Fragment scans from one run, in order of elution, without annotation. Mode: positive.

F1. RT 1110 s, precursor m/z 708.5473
peak,m/z,RA
1,184.0746,999
2,185.0782,281
3,186.0790,127

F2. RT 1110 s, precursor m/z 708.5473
peak,m/z,RA
1,184.0388,999
2,185.0470,302
3,186.0496,124

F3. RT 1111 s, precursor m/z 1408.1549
peak,m/z,RA
1,704.6166,999
2,703.5732,675
3,887.6958,673
4,888.6626,582
5,705.5845,467
6,886.6919,414
7,885.4840,67
8,718.7257,50
9,685.5599,44
10,367.0853,26
11,686.7444,20

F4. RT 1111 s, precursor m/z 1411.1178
peak,m/z,RA
1,890.7166,999
2,707.6145,745
3,891.6562,623
4,704.6761,598
5,706.6323,561
6,889.7880,550
7,708.5948,385
8,703.7021,363
9,705.6953,356
10,888.8474,93
11,721.6228,74
12,720.6259,44
13,718.8180,44
14,703.0308,39

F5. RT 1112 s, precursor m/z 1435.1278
peak,m/z,RA
1,915.4941,999
2,732.5393,734
3,703.5571,531
4,746.5168,68
5,731.8721,54
6,702.5951,37
7,728.6129,30
8,916.1305,29
9,685.6046,28
10,717.6888,25
11,729.5831,25

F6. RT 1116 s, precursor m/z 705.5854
peak,m/z,RA
1,184.0745,999
2,185.0782,285
3,186.0789,130
4,184.0985,21

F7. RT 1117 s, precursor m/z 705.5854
peak,m/z,RA
1,184.0755,999
2,185.0505,320
3,687.5826,144
4,186.0763,142

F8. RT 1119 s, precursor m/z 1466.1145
peak,m/z,RA
1,733.6040,999
2,732.5918,608
3,734.5834,559
4,747.6167,142
5,746.5863,82
6,748.6242,76
7,916.6597,65
8,1407.1042,55
9,917.6642,42
10,915.6417,33

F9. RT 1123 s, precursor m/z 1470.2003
peak,m/z,RA
1,915.4846,999
2,732.5128,814
3,738.5679,657
4,746.5448,97
5,916.3751,45
6,752.6656,29
7,733.4579,26

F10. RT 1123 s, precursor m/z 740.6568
peak,m/z,RA
1,183.9922,999
2,185.0207,278
3,722.4543,176
4,185.9975,135
5,599.4532,53

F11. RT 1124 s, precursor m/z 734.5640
peak,m/z,RA
1,184.0591,999
2,185.0426,300
3,186.0208,105

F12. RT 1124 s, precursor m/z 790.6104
peak,m/z,RA
1,184.0429,999
2,732.5706,936
3,649.5472,270
4,605.6708,153
5,524.3456,89
6,604.9026,61
7,610.6436,27
8,506.3936,25

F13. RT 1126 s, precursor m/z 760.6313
peak,m/z,RA
1,184.0746,999
2,701.5600,645
3,577.5668,477
4,185.0782,225
5,760.6389,142
6,186.0789,84
7,146.9827,41

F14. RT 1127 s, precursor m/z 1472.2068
peak,m/z,RA
1,916.7310,999
2,733.6476,840
3,739.6848,675
4,917.6873,664
5,732.6913,574
6,915.7004,538
7,734.6198,434
8,738.6577,404
9,740.7057,331
10,747.5908,116
11,732.0330,83
12,748.7332,75
13,914.6045,39
14,746.5233,38

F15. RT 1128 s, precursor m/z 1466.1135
peak,m/z,RA
1,733.5943,999
2,732.5883,619
3,734.5587,605
4,747.5549,141
5,746.5243,97
6,748.6016,69
7,916.7041,56
8,1407.0867,54
9,917.6350,46
10,1406.2028,23

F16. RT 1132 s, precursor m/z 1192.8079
peak,m/z,RA
1,1063.6021,999
2,1119.5248,821
3,1045.8381,679
4,989.7375,497
5,897.7201,422
6,1062.7579,412
7,1101.7336,391
8,1007.7443,371
9,1006.9684,358
10,1117.5212,311
11,899.7161,310
12,1118.5079,242
13,1005.8911,215
14,841.5892,169

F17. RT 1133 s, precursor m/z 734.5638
peak,m/z,RA
1,184.0629,999
2,185.0759,281
3,186.0878,119
4,482.3929,50

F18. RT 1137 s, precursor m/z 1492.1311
peak,m/z,RA
1,759.5914,999
2,733.6006,786
3,732.6024,529
4,758.5927,485
5,760.5814,480
6,734.6050,425
7,773.6680,130
8,747.5989,118
9,1433.0227,105
10,772.6957,82
11,774.6187,67
12,748.6230,55
13,746.5615,55
14,942.7179,48

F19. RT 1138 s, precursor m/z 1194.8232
peak,m/z,RA
1,841.2299,999
2,731.4750,856
3,784.5511,793
4,729.3176,775
5,675.4194,640
6,785.4166,630
7,897.2480,483
8,839.8650,420
9,619.3386,359
10,563.2874,324
11,728.4808,253
12,787.5204,183
13,899.5573,164
14,843.5055,138

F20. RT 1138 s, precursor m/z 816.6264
peak,m/z,RA
1,758.6260,999
2,631.7004,191
3,757.6887,121
4,675.7580,94
5,756.4996,54
6,773.5054,34
7,674.4456,30
8,476.4459,24
9,184.0251,22
10,759.3896,20

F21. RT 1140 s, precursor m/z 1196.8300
peak,m/z,RA
1,564.2344,999
2,676.3597,809
3,219.1758,790
4,732.4231,790
5,563.2311,749
6,620.2972,656
7,733.4263,642
8,565.2372,579
9,677.3621,439
10,901.6167,379
11,621.3005,377
12,619.2933,361
13,675.3573,346
14,789.4894,319

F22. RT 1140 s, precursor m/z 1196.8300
peak,m/z,RA
1,786.2857,999
2,842.2264,894
3,730.1996,580
4,785.0997,559
5,732.4350,538
6,898.1959,535
7,729.2081,502
8,731.2952,491
9,843.2654,473
10,841.2232,460
11,676.3822,436
12,787.3570,327
13,733.4358,277
14,899.3643,261

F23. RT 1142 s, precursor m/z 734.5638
peak,m/z,RA
1,184.0022,999
2,185.0237,279
3,186.0298,100

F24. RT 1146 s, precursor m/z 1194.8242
peak,m/z,RA
1,841.1134,999
2,729.2451,705
3,731.3908,700
4,785.3083,657
5,675.3730,585
6,897.0895,506
7,784.6053,464
8,619.2950,301
9,728.3053,254
10,563.2212,236
11,839.8965,165
12,787.3484,160
13,899.6069,142
14,843.5237,138

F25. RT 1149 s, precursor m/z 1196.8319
peak,m/z,RA
1,564.2325,999
2,563.2299,903
3,732.4241,858
4,676.3611,755
5,733.4288,728
6,620.2987,688
7,677.3608,645
8,219.1762,541
9,789.4932,457
10,619.2956,420
11,845.5629,363
12,621.3014,350
13,133.0831,313
14,730.3001,292

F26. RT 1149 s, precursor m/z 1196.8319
peak,m/z,RA
1,786.2430,999
2,841.2244,897
3,842.4023,716
4,730.2832,683
5,731.3812,620
6,732.4655,590
7,787.2607,576
8,729.2375,483
9,676.4056,472
10,733.4623,465
11,843.3106,458
12,785.2292,436
13,897.7693,338
14,899.3199,338

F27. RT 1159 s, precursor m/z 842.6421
peak,m/z,RA
1,784.6768,999
2,657.7131,292
3,783.8940,208
4,760.5087,118
5,701.6183,92
6,782.8119,61
7,656.7781,48
8,184.0988,37
9,238.1715,28
10,824.7230,25
11,655.5387,23
12,761.5674,22

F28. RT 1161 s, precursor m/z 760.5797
peak,m/z,RA
1,184.0744,999
2,185.0780,233
3,186.0788,90

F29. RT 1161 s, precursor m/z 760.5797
peak,m/z,RA
1,184.0744,999
2,185.0592,249
3,478.3035,91
4,186.0616,83
5,506.4164,48
6,701.6365,40
7,717.5751,36
8,441.4170,25
9,413.2814,25

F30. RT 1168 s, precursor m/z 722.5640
peak,m/z,RA
1,184.0745,999
2,185.0781,259
3,186.0789,114
4,722.5615,100

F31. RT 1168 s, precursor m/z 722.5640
peak,m/z,RA
1,184.0428,999
2,185.0478,303
3,598.5330,174
4,186.1281,119
5,705.4760,32
6,597.5367,26

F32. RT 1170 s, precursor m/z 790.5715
peak,m/z,RA
1,605.5662,999
2,746.5261,641
3,648.5751,569
4,184.0355,375
5,649.5455,363
6,747.4964,243
7,745.6079,82
8,647.5650,61
9,550.4112,44
10,666.5738,36
11,606.2385,29
12,731.5179,23
13,730.5257,21

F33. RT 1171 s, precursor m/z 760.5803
peak,m/z,RA
1,184.0149,999
2,185.0199,252
3,186.0315,83
4,701.5547,67
5,717.5764,33
6,478.2707,27

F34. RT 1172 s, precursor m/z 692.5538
peak,m/z,RA
1,184.0746,999
2,185.0782,245
3,692.5601,124
4,186.0790,108
5,104.1077,25

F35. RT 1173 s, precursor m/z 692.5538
peak,m/z,RA
1,184.0480,999
2,185.0396,295
3,186.0355,103
4,649.6520,67
5,451.4069,44
6,425.3516,43
7,452.3188,34
8,551.5049,26
9,341.3469,23
10,450.3448,21
11,481.4550,21

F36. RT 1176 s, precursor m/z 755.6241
peak,m/z,RA
1,183.9989,999
2,185.0134,270
3,696.4354,115
4,185.9803,111
5,695.3747,45
6,631.5717,28

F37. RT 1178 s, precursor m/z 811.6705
peak,m/z,RA
1,753.6048,999
2,184.0307,454
3,714.6271,134
4,185.1017,96
5,725.6356,79
6,752.6936,71
7,207.8899,66
8,529.3343,64
9,185.9872,55
10,794.4098,54
11,768.6267,47
12,767.4330,46
13,666.5961,40
14,528.3018,37

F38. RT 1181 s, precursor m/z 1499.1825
peak,m/z,RA
1,746.5349,999
2,753.6097,958
3,760.5543,140
4,767.5761,130
5,752.7411,85
6,1440.0270,71
7,929.5085,59
8,936.8003,45
9,747.5277,43

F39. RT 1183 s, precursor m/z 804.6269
peak,m/z,RA
1,746.4936,999
2,619.5819,594
3,663.5731,378
4,605.5835,362
5,184.0101,93
6,761.3828,58
7,747.2961,26
8,420.1690,25

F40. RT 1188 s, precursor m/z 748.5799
peak,m/z,RA
1,184.0745,999
2,185.0782,254
3,385.2758,169
4,186.0788,104
5,364.2636,32
6,748.5822,32
7,266.2856,21

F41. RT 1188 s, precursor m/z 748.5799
peak,m/z,RA
1,364.3152,999
2,385.3003,460
3,184.0684,333
4,730.5973,166
5,185.0943,83
6,266.3278,40
7,624.6520,23
8,186.0966,22

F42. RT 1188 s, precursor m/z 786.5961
peak,m/z,RA
1,184.0746,999
2,185.0782,208
3,186.0790,62
4,367.1967,58

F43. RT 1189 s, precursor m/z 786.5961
peak,m/z,RA
1,183.9928,999
2,184.9925,219
3,743.3552,194
4,186.0115,60
5,367.1749,57
6,504.2343,47
7,506.2443,29
8,727.4840,29
9,726.4713,24

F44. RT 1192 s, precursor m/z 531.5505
peak,m/z,RA
1,271.3141,999
2,289.3248,194
3,259.3140,115
4,105.0012,39

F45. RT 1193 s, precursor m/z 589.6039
peak,m/z,RA
1,531.5479,999
2,513.7948,553
3,513.1503,413
4,571.7273,205
5,547.8434,146
6,335.3209,124
7,515.4948,123
8,534.0445,120
9,279.3444,86
10,532.7206,80
11,255.2472,77
12,525.6238,71
13,137.0963,65
14,359.3626,62

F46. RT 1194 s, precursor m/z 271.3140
peak,m/z,RA
1,175.1471,999
2,211.2124,575
3,101.0115,560
4,165.1556,528
5,235.2323,224
6,93.1092,223
7,109.1338,207
8,121.1117,194
9,76.9576,77

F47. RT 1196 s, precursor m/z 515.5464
peak,m/z,RA
1,497.5641,999
2,484.5271,564
3,273.3338,528
4,289.3598,327
5,495.6791,193
6,243.2993,138
7,291.3550,61
8,255.2961,54
9,254.2754,37
10,218.2648,25

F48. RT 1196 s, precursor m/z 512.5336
peak,m/z,RA
1,270.3078,999
2,288.3184,252
3,512.5343,148
4,289.3246,119
5,258.3075,112
6,271.3146,56
7,242.2492,49
8,494.5229,37
9,270.2664,26
10,269.3018,22
11,270.2830,21

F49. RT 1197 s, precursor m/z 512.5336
peak,m/z,RA
1,271.3347,999
2,495.5956,782
3,289.3574,520
4,494.6714,104
5,483.5703,80
6,242.2016,69
7,493.5874,47
8,482.8717,26

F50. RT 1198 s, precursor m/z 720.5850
peak,m/z,RA
1,184.0747,999
2,185.0782,256
3,186.0791,107

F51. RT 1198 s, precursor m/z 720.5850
peak,m/z,RA
1,184.0203,999
2,185.0036,304
3,186.0353,128
4,677.4987,58

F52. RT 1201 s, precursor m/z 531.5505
peak,m/z,RA
1,271.3141,999
2,289.3238,184
3,105.0005,166
4,259.3132,166
5,264.2704,83
6,270.3103,81
7,482.4913,64
8,265.2732,59
9,165.9905,57
10,314.1147,56
11,286.8545,52
12,416.1103,52
13,358.2715,51
14,177.0406,50

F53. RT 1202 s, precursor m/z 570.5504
peak,m/z,RA
1,272.3049,999
2,225.1989,475
3,254.3133,202
4,496.5603,119
5,328.3649,109
6,135.1004,97
7,149.1366,61
8,123.1146,46
9,121.0588,46
10,137.1201,43
11,151.1731,40
12,153.1266,38
13,163.1595,35
14,158.1905,35

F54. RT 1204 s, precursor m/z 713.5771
peak,m/z,RA
1,572.6312,999
2,571.7269,180
3,570.6629,107

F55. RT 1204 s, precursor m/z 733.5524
peak,m/z,RA
1,164.0094,999
2,570.5510,829
3,592.5330,774
4,120.9669,546
5,690.5103,179
6,184.0745,142
7,448.2841,75
8,145.9987,50
9,272.2983,48
10,401.2092,42
11,733.5527,42
12,225.2227,40
13,419.2196,30
14,610.5432,29

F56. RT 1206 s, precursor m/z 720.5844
peak,m/z,RA
1,184.0744,999
2,185.0780,267
3,186.0788,117
4,184.0947,24

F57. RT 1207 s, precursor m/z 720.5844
peak,m/z,RA
1,184.0072,999
2,185.0185,298
3,186.0712,115

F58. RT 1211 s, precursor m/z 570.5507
peak,m/z,RA
1,272.2964,999
2,225.1618,429
3,328.3110,155
4,496.6785,104
5,135.0621,79
6,149.1409,62
7,123.1397,61
8,137.1575,49
9,207.2419,48
10,553.5081,42
11,172.1144,35
12,125.0676,30
13,144.1629,28
14,121.0861,27

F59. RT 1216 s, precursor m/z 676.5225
peak,m/z,RA
1,312.2632,999
2,311.2599,652
3,313.2661,587
4,365.2668,107
5,535.5139,106
6,364.2630,83
7,267.2888,71
8,266.2863,66
9,366.2702,64
10,97.1022,34
11,95.0865,31
12,121.1024,26
13,237.2236,25
14,135.1185,24

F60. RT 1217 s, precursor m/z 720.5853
peak,m/z,RA
1,184.0746,999
2,185.0782,240
3,186.0790,112

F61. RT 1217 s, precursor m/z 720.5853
peak,m/z,RA
1,184.0154,999
2,185.0121,286
3,185.9979,118
4,677.4418,29

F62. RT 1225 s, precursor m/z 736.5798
peak,m/z,RA
1,184.0115,999
2,185.0148,284
3,186.0401,114

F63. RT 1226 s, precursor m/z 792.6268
peak,m/z,RA
1,651.4952,999
2,734.6439,568
3,183.9828,282
4,607.5292,220
5,733.5237,218
6,749.4101,68
7,774.5724,53
8,605.5636,41
9,606.8923,39
10,652.1307,31

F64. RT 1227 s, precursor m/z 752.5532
peak,m/z,RA
1,365.2333,999
2,364.2746,744
3,388.2787,550
4,734.5474,533
5,366.2729,489
6,391.3008,444
7,389.2875,423
8,390.2717,280
9,387.2812,269
10,392.2873,225
11,709.4901,147
12,362.2933,114
13,361.2394,74
14,363.3344,61

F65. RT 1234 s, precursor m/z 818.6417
peak,m/z,RA
1,184.0606,999
2,760.5654,589
3,578.3885,105
4,677.5328,87
5,480.4315,26

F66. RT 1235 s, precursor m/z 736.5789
peak,m/z,RA
1,184.0744,999
2,185.0780,269
3,186.0788,123
4,184.0540,30

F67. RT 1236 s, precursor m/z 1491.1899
peak,m/z,RA
1,943.5902,999
2,760.5732,825
3,731.6105,498
4,774.5928,85
5,730.6880,75
6,745.6410,33
7,761.5735,27
8,942.1183,23

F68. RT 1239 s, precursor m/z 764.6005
peak,m/z,RA
1,184.0746,999
2,186.0790,497
3,185.0782,464
4,187.0826,112

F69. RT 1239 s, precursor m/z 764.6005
peak,m/z,RA
1,184.0647,999
2,185.0638,410
3,186.0533,395
4,187.0681,129

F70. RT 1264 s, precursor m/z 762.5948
peak,m/z,RA
1,184.0745,999
2,185.0780,233
3,186.0788,89

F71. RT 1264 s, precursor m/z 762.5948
peak,m/z,RA
1,184.0311,999
2,185.0327,243
3,506.2759,119
4,186.0408,81
5,441.2485,45
6,719.6318,45
7,480.3472,24

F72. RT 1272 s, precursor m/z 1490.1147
peak,m/z,RA
1,603.6313,999
2,745.5424,538
3,604.4878,400
4,605.1216,278
5,722.8447,258
6,772.6742,230
7,770.8346,223
8,746.5953,219
9,758.6841,120
10,744.6886,68
11,1192.6042,48

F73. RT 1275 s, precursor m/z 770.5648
peak,m/z,RA
1,629.5535,999
2,184.0388,145
3,628.6085,145
4,627.5720,82

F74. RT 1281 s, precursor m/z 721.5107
peak,m/z,RA
1,184.0641,999
2,185.1035,143
3,580.5425,101
4,186.0339,35
5,579.7542,32
6,597.6512,27
7,578.7606,20

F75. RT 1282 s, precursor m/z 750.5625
peak,m/z,RA
1,184.0745,999
2,185.0781,252
3,186.0789,89

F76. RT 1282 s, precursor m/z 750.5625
peak,m/z,RA
1,184.0284,999
2,185.1164,259
3,626.6428,241
4,707.5403,228
5,663.4477,205
6,706.3809,202
7,392.2926,139
8,625.5866,100
9,364.3299,88
10,186.1483,55
11,609.6296,46
12,387.4229,37
13,627.6272,31
14,511.6752,26

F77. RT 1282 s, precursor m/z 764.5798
peak,m/z,RA
1,378.3404,999
2,387.3444,523
3,746.6481,166
4,404.3683,132
5,361.2914,42
6,280.3288,34
7,623.7327,30
8,663.5429,29
9,184.1703,22

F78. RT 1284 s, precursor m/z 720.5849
peak,m/z,RA
1,184.0747,999
2,185.0782,221
3,186.0791,102
4,720.5868,64

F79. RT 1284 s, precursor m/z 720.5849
peak,m/z,RA
1,184.0554,999
2,185.0673,289
3,186.0724,123
4,579.6277,59
5,479.4937,43
6,480.3379,27

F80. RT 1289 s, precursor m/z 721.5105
peak,m/z,RA
1,184.0747,999
2,186.0792,478
3,185.0783,458
4,187.0820,129
5,133.0861,62
6,291.2350,54
7,247.2076,29
8,164.0099,20

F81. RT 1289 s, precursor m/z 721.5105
peak,m/z,RA
1,184.0499,999
2,705.5033,946
3,186.1440,441
4,663.6816,318
5,185.0710,306
6,679.4457,173
7,187.2341,149
8,663.0289,100
9,703.9099,81
10,579.2313,78
11,607.4651,71
12,481.2092,63
13,483.4436,63
14,479.3392,59

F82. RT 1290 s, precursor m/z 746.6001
peak,m/z,RA
1,184.0879,999
2,185.0800,240
3,605.7077,105
4,186.0916,83
5,506.4046,37
6,505.3990,35

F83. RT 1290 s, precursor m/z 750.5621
peak,m/z,RA
1,184.0743,999
2,185.0782,270
3,186.0785,124
4,146.9833,38
5,387.2918,33
6,279.2706,27
7,462.3392,26
8,587.5407,25
9,609.5300,24

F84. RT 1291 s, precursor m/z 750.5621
peak,m/z,RA
1,184.0641,999
2,364.2263,958
3,626.6446,908
4,707.5823,849
5,721.1307,448
6,387.2905,421
7,392.3571,407
8,609.5376,374
9,691.4840,374
10,652.7190,353
11,390.3386,330
12,663.5322,319
13,732.4975,314
14,185.0590,275

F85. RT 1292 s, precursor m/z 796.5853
peak,m/z,RA
1,737.5916,999
2,738.2178,434
3,613.5801,205
4,184.0517,48

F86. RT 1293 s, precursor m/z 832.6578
peak,m/z,RA
1,774.6217,999
2,691.5787,239
3,773.5673,220
4,647.5625,196
5,184.0185,133
6,772.4429,128
7,745.4743,59
8,789.6971,52
9,766.5748,37
10,633.7867,30
11,462.5015,28
12,578.4236,27
13,822.6014,23
14,649.5156,22

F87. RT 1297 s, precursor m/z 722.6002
peak,m/z,RA
1,184.0746,999
2,185.0781,260
3,186.0789,111

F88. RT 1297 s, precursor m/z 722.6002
peak,m/z,RA
1,184.0265,999
2,185.0163,280
3,186.0532,120

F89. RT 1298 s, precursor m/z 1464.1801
peak,m/z,RA
1,720.5952,999
2,744.6633,664
3,758.6320,136
4,734.6447,119
5,927.6727,84
6,743.7812,57
7,1405.1263,47
8,903.6964,44

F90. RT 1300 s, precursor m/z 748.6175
peak,m/z,RA
1,184.0294,999
2,705.4529,585
3,185.0123,219
4,607.5131,78
5,185.9941,76
6,386.1880,46
7,625.5139,35
8,483.2094,32

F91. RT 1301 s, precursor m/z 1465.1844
peak,m/z,RA
1,720.6151,999
2,746.6776,988
3,760.7480,162
4,745.8158,137
5,734.6232,129
6,721.6658,128
7,929.7032,74
8,903.7151,69
9,1407.3505,55
10,744.7384,49
11,722.6550,45
12,928.9290,21
13,759.7603,20

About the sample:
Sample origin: Homo sapiens
MS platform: LTQ Orbitrap Velos
Treatment: viral protein NSP5 plasmid
Strain: HEK293T
Time: 48 h
Material: cells
Dataset: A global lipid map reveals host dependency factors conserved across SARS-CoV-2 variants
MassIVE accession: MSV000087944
